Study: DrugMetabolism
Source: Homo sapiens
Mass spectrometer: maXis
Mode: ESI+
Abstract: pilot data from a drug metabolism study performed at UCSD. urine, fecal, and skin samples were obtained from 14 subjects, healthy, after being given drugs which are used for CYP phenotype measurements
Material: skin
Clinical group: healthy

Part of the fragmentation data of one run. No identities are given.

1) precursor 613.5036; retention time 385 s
**MAJOR, > 20 %** 613.499
**MODERATE, 5–20 %** 87.040 117.088 133.086 159.135 175.129 177.111 217.177 610.400 610.913

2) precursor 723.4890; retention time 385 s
**MAJOR, > 20 %** 551.328 607.393 608.397 663.455 664.459
**MODERATE, 5–20 %** 117.088 159.137 175.133 495.265 685.434

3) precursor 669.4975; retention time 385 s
**MAJOR, > 20 %** 87.039 101.092 108.083 117.088 137.106 159.135 166.128 175.129 217.178 233.177

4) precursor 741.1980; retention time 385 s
**MAJOR, > 20 %** 101.092 117.087 159.136 175.133 217.180 299.061 359.029 429.091 503.108 504.106

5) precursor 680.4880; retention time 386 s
**MAJOR, > 20 %** 101.093 117.089 159.136 175.130 207.146 217.179 236.166 337.109 365.136 366.138

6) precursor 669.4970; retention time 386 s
**MAJOR, > 20 %** 101.092 108.083 117.089 159.137 175.131 217.178 233.174
**MODERATE, 5–20 %** 166.127 186.122 667.543

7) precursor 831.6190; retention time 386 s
**MAJOR, > 20 %** 831.616
**MODERATE, 5–20 %** 103.073 117.087 133.082 159.135 175.131 207.147 217.180 233.173
**MINOR, ≤ 5 %** 776.507

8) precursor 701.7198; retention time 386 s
**MAJOR, > 20 %** 89.055 101.093 117.088 133.083 159.137 175.131 204.153 207.148 217.178 233.173

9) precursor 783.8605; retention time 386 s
**MAJOR, > 20 %** 101.092 117.087 133.083 159.137 160.141 175.131 207.146 217.178 233.173 781.611

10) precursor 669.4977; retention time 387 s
**MAJOR, > 20 %** 101.093 108.083 117.088 137.103 159.136 166.126 175.132 217.179 233.174 667.548

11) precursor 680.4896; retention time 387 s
**MAJOR, > 20 %** 101.092 117.088 159.136 207.149 217.180 233.174 265.191 337.106 365.135 409.266

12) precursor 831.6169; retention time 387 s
**MAJOR, > 20 %** 831.615
**MODERATE, 5–20 %** 117.088 159.136 217.180 829.605
**MINOR, ≤ 5 %** 101.091 175.135 186.120 244.169 828.592

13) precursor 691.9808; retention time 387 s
**MAJOR, > 20 %** 117.088 133.083 159.135 175.131 217.180 233.174 690.465 691.978
**MODERATE, 5–20 %** 87.077 101.093

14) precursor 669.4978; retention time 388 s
**MAJOR, > 20 %** 87.076 101.093 108.082 115.072 117.088 159.137 175.132 217.178 233.175
**MODERATE, 5–20 %** 137.103

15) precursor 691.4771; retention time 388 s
**MAJOR, > 20 %** 117.088 159.137 175.134 691.479
**MODERATE, 5–20 %** 89.055 101.092 133.083 217.179 233.176 689.505

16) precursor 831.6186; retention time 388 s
**MAJOR, > 20 %** 831.616
**MODERATE, 5–20 %** 115.072 117.089 157.122 159.134 175.134 186.122 447.307 679.462 829.560

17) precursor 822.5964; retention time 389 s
**MAJOR, > 20 %** 101.093 108.083 115.073 117.088 137.103 166.128 175.132 233.175 262.194 291.217

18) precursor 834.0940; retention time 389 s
**MAJOR, > 20 %** 175.132 831.617
**MODERATE, 5–20 %** 99.075 117.087 186.123 215.144 233.174 243.158 244.167 302.207

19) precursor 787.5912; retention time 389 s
**MAJOR, > 20 %** 159.137 787.593
**MODERATE, 5–20 %** 101.092 117.089 133.083 175.131 207.146 233.177 283.262 785.576

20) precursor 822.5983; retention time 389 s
**MAJOR, > 20 %** 115.072 117.087 137.105 157.121 166.126 175.131 204.152 233.174 262.194 291.217

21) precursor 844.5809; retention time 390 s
**MAJOR, > 20 %** 844.580
**MODERATE, 5–20 %** 117.088 133.084 159.135 175.131 186.124 842.111 842.600 842.685
**MINOR, ≤ 5 %** 841.914

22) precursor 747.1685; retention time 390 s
**MAJOR, > 20 %** 117.088 159.135 175.132 217.178 233.173 743.563 744.568 745.504 745.579 747.158

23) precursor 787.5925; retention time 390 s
**MAJOR, > 20 %** 787.591
**MODERATE, 5–20 %** 159.135 207.148 217.178 283.268
**MINOR, ≤ 5 %** 101.091 139.101 233.173 291.215 785.566

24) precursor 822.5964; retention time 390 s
**MAJOR, > 20 %** 108.082 115.072 117.088 137.104 157.120 175.132 204.155 233.174 262.195 291.218

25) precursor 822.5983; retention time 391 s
**MAJOR, > 20 %** 101.092 108.083 117.088 137.105 166.126 175.132 204.153 233.175 262.196 291.216

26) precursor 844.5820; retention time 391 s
**MAJOR, > 20 %** 844.579
**MODERATE, 5–20 %** 117.087 309.279 842.105 842.607
**MINOR, ≤ 5 %** 101.095 159.132 207.149 217.176 236.166

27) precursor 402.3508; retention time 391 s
**MAJOR, > 20 %** 402.349
**MODERATE, 5–20 %** 136.049 137.058 138.065 163.074 177.091 191.105
**MINOR, ≤ 5 %** 150.071 178.095 353.677

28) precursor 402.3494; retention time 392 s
**MAJOR, > 20 %** 402.350
**MODERATE, 5–20 %** 137.056 177.091
**MINOR, ≤ 5 %** 138.063 163.073 178.092 191.107 367.998 369.000 378.006

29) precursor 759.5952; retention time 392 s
**MAJOR, > 20 %** 759.595
**MODERATE, 5–20 %** 159.137
**MINOR, ≤ 5 %** 81.028 117.089 157.122 175.131 207.145 217.178 233.176 756.507

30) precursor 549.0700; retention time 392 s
**MAJOR, > 20 %** 87.039 108.081 115.073 117.088 157.122 166.126 175.130 233.174 291.216 298.345
